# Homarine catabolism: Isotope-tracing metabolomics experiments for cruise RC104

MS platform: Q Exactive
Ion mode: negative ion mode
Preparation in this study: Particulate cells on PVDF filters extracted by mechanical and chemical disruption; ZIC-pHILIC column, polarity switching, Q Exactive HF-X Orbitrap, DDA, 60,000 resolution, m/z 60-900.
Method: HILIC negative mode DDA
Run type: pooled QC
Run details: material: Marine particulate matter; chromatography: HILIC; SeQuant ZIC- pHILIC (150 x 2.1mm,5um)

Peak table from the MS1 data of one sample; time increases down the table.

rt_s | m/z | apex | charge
619 | 270.111 | 2.6e4 | -
619 | 110.916 | 1.9e4 | -
619 | 97.019 | 1.8e4 | -
620 | 195.975 | 6.6e4 | -
620 | 128.034 | 4.2e4 | -
620 | 87.007 | 4.2e4 | -
620 | 212.055 | 3.0e4 | -
620 | 127.942 | 2.9e4 | -
620 | 301.982 | 1.9e4 | -
620 | 303.979 | 1.7e4 | -
620 | 224.007 | 1.4e4 | -
620 | 286.880 | 1.3e4 | -
622 | 61.115 | 8.2e4 | -
622 | 123.948 | 6.6e4 | -
622 | 144.969 | 5.8e4 | -
622 | 96.962 | 5.4e4 | -
622 | 193.978 | 5.1e4 | -
622 | 61.984 | 3.3e4 | -
622 | 61.036 | 3.0e4 | -
622 | 163.027 | 2.3e4 | -
622 | 132.953 | 2.2e4 | -
622 | 97.216 | 2.2e4 | -
622 | 98.959 | 2.1e4 | -
622 | 212.875 | 1.9e4 | -
622 | 61.003 | 1.3e4 | -
623 | 125.945 | 7.8e4 | -
623 | 197.972 | 3.9e4 | -
623 | 145.049 | 2.9e4 | -
623 | 159.076 | 2.4e4 | -
623 | 96.953 | 2.4e4 | -
623 | 464.986 | 2.0e4 | -
624 | 116.003 | 6.9e4 | -
624 | 110.898 | 4.1e4 | -
624 | 91.965 | 3.8e4 | -
624 | 130.050 | 3.2e4 | -
624 | 61.990 | 2.7e4 | -
624 | 136.032 | 2.0e4 | -
626 | 248.979 | 1.9e4 | -
626 | 174.828 | 1.6e4 | -
626 | 332.916 | 1.6e4 | -
627 | 167.078 | 5.0e4 | -
627 | 252.941 | 3.1e4 | -
627 | 302.989 | 1.5e4 | -
630 | 338.966 | 3.3e4 | -
630 | 174.828 | 1.6e4 | -
630 | 165.077 | 1.3e4 | -
630 | 171.003 | 1.3e4 | -
631 | 116.003 | 6.7e4 | -
631 | 184.007 | 4.1e4 | -
631 | 116.034 | 2.9e4 | -
631 | 96.951 | 2.7e4 | -
631 | 130.897 | 2.4e4 | -
631 | 133.051 | 2.0e4 | -
631 | 97.039 | 1.4e4 | -
632 | 99.019 | 1.7e4 | -
632 | 62.113 | 1.2e4 | -
632 | 129.054 | 1.2e4 | -
633 | 65.013 | 4.4e4 | -
633 | 65.997 | 3.0e4 | -
633 | 128.998 | 2.3e4 | -
633 | 119.034 | 2.1e4 | -
634 | 69.008 | 2.0e4 | -
634 | 94.003 | 1.7e4 | -
634 | 152.045 | 1.5e4 | -
634 | 138.066 | 1.4e4 | -
634 | 200.931 | 1.4e4 | -
634 | 228.069 | 1.2e4 | -
636 | 96.986 | 2.4e4 | -
637 | 181.071 | 3.0e4 | -
637 | 159.066 | 2.3e4 | -
637 | 171.019 | 1.8e4 | -
637 | 121.039 | 1.4e4 | -
637 | 155.020 | 1.4e4 | -
637 | 142.050 | 1.3e4 | -
637 | 247.040 | 1.3e4 | -
639 | 145.051 | 8.8e4 | -
639 | 105.018 | 5.5e4 | -
639 | 120.055 | 5.0e4 | -
639 | 131.035 | 4.9e4 | -
639 | 130.040 | 4.8e4 | -
639 | 134.035 | 4.4e4 | -
639 | 148.051 | 4.4e4 | -
639 | 157.051 | 3.9e4 | -
639 | 163.062 | 3.4e4 | -
639 | 93.008 | 3.0e4 | -
639 | 147.067 | 2.1e4 | -
639 | 144.056 | 1.8e4 | -
639 | 162.066 | 1.8e4 | -
639 | 116.024 | 1.6e4 | -
640 | 136.862 | 7.0e4 | -
640 | 108.901 | 5.8e4 | -
640 | 219.045 | 4.4e4 | -
640 | 61.036 | 2.4e4 | -
640 | 130.995 | 1.9e4 | -
640 | 96.008 | 1.8e4 | -
640 | 164.038 | 1.4e4 | -
640 | 169.007 | 1.3e4 | -
640 | 180.859 | 1.2e4 | -
641 | 61.017 | 6.4e4 | -
641 | 92.024 | 5.6e4 | -
